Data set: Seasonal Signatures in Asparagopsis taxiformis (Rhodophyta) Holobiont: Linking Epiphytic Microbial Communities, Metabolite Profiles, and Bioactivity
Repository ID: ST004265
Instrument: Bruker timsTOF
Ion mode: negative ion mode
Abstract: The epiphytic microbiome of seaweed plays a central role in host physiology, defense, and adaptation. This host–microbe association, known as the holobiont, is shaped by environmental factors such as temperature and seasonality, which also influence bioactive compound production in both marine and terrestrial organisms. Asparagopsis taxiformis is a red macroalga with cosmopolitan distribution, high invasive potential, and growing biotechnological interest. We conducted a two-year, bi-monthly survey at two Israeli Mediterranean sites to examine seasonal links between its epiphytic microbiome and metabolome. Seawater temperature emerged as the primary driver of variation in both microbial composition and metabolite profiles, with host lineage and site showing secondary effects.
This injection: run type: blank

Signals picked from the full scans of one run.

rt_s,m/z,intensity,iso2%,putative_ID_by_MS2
607,823.5585,1.0e4,20,
607,309.2809,4.6e3,-,
607,134.8950,2.9e3,-,
607,678.2794,1.7e3,-,
611,626.2726,4.1e3,-,
612,112.9859,4.2e4,-,
612,668.3192,7.2e3,-,
612,682.3356,2.6e3,-,
614,561.4532,2.2e4,9,
614,465.3083,2.8e3,-,
614,732.2939,2.7e3,-,
614,481.3033,2.5e3,-,
616,367.2629,1.6e3,-,
618,405.2871,6.8e3,-,
618,291.1612,4.3e3,-,
619,654.3038,6.3e4,-,
619,162.9828,2.6e4,-,
619,607.4592,1.7e4,-,C36H63O7-
619,451.2941,1.2e4,-,
619,534.3035,6.4e3,-,
619,736.2900,3.0e3,-,
619,341.0052,2.4e3,-,
619,344.2811,1.9e3,-,
621,326.2708,9.5e3,-,
621,297.2807,2.9e3,-,
621,621.4793,2.7e3,-,
621,597.4303,2.5e3,-,
625,353.3435,1.4e4,-,
625,214.8355,2.3e3,-,
625,814.4625,1.9e3,-,
629,375.2944,8.9e4,7,
629,450.2973,2.3e4,-,
629,165.0414,1.9e4,-,
629,313.0796,1.1e4,-,
629,239.0606,9.4e3,-,
629,623.4542,3.3e3,-,
629,819.3124,1.7e3,-,
630,773.5432,7.2e4,13,
630,787.5588,6.9e4,13,
630,654.3038,6.2e4,5,
630,484.3067,4.7e4,-,
630,763.5143,2.4e4,41,
630,216.8335,4.9e3,-,
630,835.5589,4.5e3,-,
630,359.0160,3.9e3,-,
630,351.2038,3.2e3,-,
630,379.3587,2.2e3,-,
630,811.5139,1.9e3,-,
632,727.5382,1.2e4,12,
632,821.5435,4.8e3,-,
632,637.4696,1.6e3,-,
634,832.3246,5.0e3,-,
634,332.2897,2.0e3,-,
636,389.3101,1.6e5,6,
636,849.5737,4.0e3,-,
636,863.5896,3.7e3,-,
636,404.3287,1.9e3,-,
638,329.2890,1.6e5,-,
638,331.2888,8.3e3,-,
638,818.3093,4.4e3,-,
638,653.5374,3.0e3,-,
638,692.2656,2.5e3,-,
638,839.5437,1.9e3,-,
638,631.2900,1.7e3,-,
640,590.3404,9.0e3,-,
640,157.1238,2.6e3,-,
640,517.2814,2.6e3,-,
640,174.0776,2.0e3,-,
640,171.1031,1.9e3,-,
640,824.4911,1.7e3,-,
640,480.3075,1.7e3,-,
642,716.5999,1.2e4,61,
642,598.2760,1.0e4,-,
642,515.2827,5.6e3,-,
642,328.2865,4.8e3,-,
642,578.2702,4.7e3,-,
642,710.2660,4.3e3,44,
642,320.9991,2.0e3,-,
642,797.5539,1.9e3,-,
642,884.4279,1.9e3,-,
644,718.3162,6.9e5,6,
644,704.3006,5.8e5,5,
644,312.2918,2.1e5,3,
644,509.3630,1.8e5,44,
644,694.2718,1.0e5,37,
644,533.3531,6.3e4,19,
644,850.5073,6.1e4,13,
644,840.4789,5.8e4,40,
644,677.5510,5.7e4,53,
644,587.3405,5.4e4,47,
644,804.5021,4.6e4,13,
644,864.5230,4.5e4,14,
644,423.0284,3.5e4,-,
644,641.5743,2.2e4,-,
644,653.4602,2.0e4,55,
644,680.6212,1.4e4,25,
644,409.0126,1.4e4,-,
644,611.3306,1.2e4,-,
644,648.3127,9.4e3,14,
644,658.2925,7.5e3,-,
